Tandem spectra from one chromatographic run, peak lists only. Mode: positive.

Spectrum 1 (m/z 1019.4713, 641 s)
data = [(1019.4652,100),(959.6202,8),(88.1119,8),(355.0663,6),(1016.2215,6),(959.6799,5),(899.4703,3),(371.0900,3),(88.0844,1)]

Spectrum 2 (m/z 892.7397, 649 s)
data = [(827.6635,100),(857.7063,87),(892.7410,72),(575.3750,32),(323.0994,17),(579.5331,14),(875.7074,12),(845.6661,6),(603.4134,6),(815.6337,4)]

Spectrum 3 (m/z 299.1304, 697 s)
data = [(187.0013,100),(299.1269,92),(130.9383,80),(243.0642,39),(96.9522,14),(153.0118,9),(281.2472,7),(88.1137,6),(238.9406,5),(198.1152,4)]

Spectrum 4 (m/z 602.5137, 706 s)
data = [(602.5137,100),(88.1135,59),(417.2616,5),(416.2606,5),(133.0875,2),(525.2199,2)]

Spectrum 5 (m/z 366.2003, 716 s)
data = [(279.0938,100),(88.1134,66),(366.1996,31),(201.0462,10),(331.2554,7)]

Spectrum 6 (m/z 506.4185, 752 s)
data = [(116.1437,100),(506.4216,43),(88.1132,23)]

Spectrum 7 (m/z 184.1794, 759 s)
data = [(184.1803,100),(101.1084,46),(82.9994,16),(84.0820,15),(124.0243,12),(101.0093,10),(101.9513,7),(143.0558,7),(59.0642,6),(165.9642,4)]

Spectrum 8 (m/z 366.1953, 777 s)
data = [(279.0937,100),(88.1133,60),(366.1988,30),(201.0455,10),(331.2516,3)]

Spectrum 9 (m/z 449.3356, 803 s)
data = [(449.3406,100),(59.0632,46)]

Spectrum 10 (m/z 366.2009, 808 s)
data = [(279.0937,100),(88.1133,63),(366.1988,33),(201.0456,11),(331.2537,6),(223.1085,3)]

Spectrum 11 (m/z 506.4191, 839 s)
data = [(116.1438,100),(506.4228,49),(88.1132,29)]

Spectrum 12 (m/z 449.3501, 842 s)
data = [(59.0636,100),(368.3441,4),(88.1137,3)]

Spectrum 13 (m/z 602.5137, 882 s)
data = [(602.5167,100),(88.1133,43),(417.2621,3),(416.2604,2),(88.0757,1)]

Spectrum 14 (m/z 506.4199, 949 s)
data = [(116.1438,100),(506.4214,50),(88.1135,28)]

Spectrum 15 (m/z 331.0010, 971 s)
data = [(314.1499,100),(149.0232,70),(331.0052,55),(91.0558,48),(98.9851,44),(150.0267,42),(92.0588,29),(206.0897,25),(176.9908,19),(252.9986,16)]

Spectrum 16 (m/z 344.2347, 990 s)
data = [(327.0784,100),(327.0088,35),(98.9850,17),(327.2032,16),(174.9917,14),(250.9995,14),(88.1130,7),(215.0266,5)]

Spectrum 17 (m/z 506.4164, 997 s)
data = [(116.1437,100),(506.4232,51),(88.1130,27)]

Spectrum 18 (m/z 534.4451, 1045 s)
data = [(517.4156,100),(534.4434,66),(331.2137,21),(88.1129,19),(145.0118,12),(143.0171,9),(439.1292,9),(397.0462,9),(427.1051,8),(330.2205,8)]

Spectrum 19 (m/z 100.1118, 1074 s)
data = [(55.0578,100),(100.1139,95),(83.0872,80),(53.0422,4)]

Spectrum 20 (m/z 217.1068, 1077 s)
data = [(217.1042,100),(98.9749,21),(158.0113,14),(115.9550,5),(173.0839,4),(200.0923,4),(183.1073,4),(161.0992,3),(155.0699,3),(137.0647,3)]

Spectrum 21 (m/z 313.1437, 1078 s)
data = [(149.0233,100),(91.0556,65),(313.1463,45),(205.0861,26),(296.1611,6)]

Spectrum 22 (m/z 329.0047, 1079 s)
data = [(98.9856,100),(329.0033,89),(174.9893,41),(253.0027,17),(176.9932,15),(252.9953,14),(251.0087,14),(312.1523,7),(250.9935,6),(209.0978,5)]

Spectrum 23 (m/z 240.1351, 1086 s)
data = [(240.1356,100),(127.0877,37),(180.9793,33),(158.0106,26),(98.9760,22),(223.1138,18),(85.0409,15),(223.1631,15),(199.0415,9),(163.0775,8)]

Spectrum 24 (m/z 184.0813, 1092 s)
data = [(82.9993,100),(124.0244,61),(101.0091,52),(143.0557,44),(101.1084,35),(143.0190,17),(184.0812,15),(84.0819,14),(142.9747,4),(125.0277,4)]

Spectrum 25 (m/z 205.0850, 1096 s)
data = [(145.0531,100),(188.0950,64),(84.9975,50),(103.0069,48),(187.9901,46),(118.0880,39),(188.1335,36),(163.9726,34),(145.0054,32),(169.9723,31)]

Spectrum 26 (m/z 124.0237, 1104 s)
data = [(83.0000,100),(124.0261,79),(107.0721,22),(89.0636,16),(111.0022,14),(64.0198,13),(101.0102,8),(80.0622,7),(92.0516,6),(111.0106,5)]

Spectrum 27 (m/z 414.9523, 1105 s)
data = [(414.9551,100),(256.9648,98),(234.8974,17),(332.9299,12),(354.9436,10),(88.1124,9),(354.9106,7),(98.9778,6),(352.8731,6),(352.9009,6)]

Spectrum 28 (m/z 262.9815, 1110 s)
data = [(262.9824,100),(143.0182,42),(203.0760,41),(104.9932,38),(143.0564,37),(101.0079,35),(82.9986,30),(203.0374,19),(180.9736,15),(162.0042,12)]

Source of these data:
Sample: run type: standard; material: lipid standards; method: positive mode
Project: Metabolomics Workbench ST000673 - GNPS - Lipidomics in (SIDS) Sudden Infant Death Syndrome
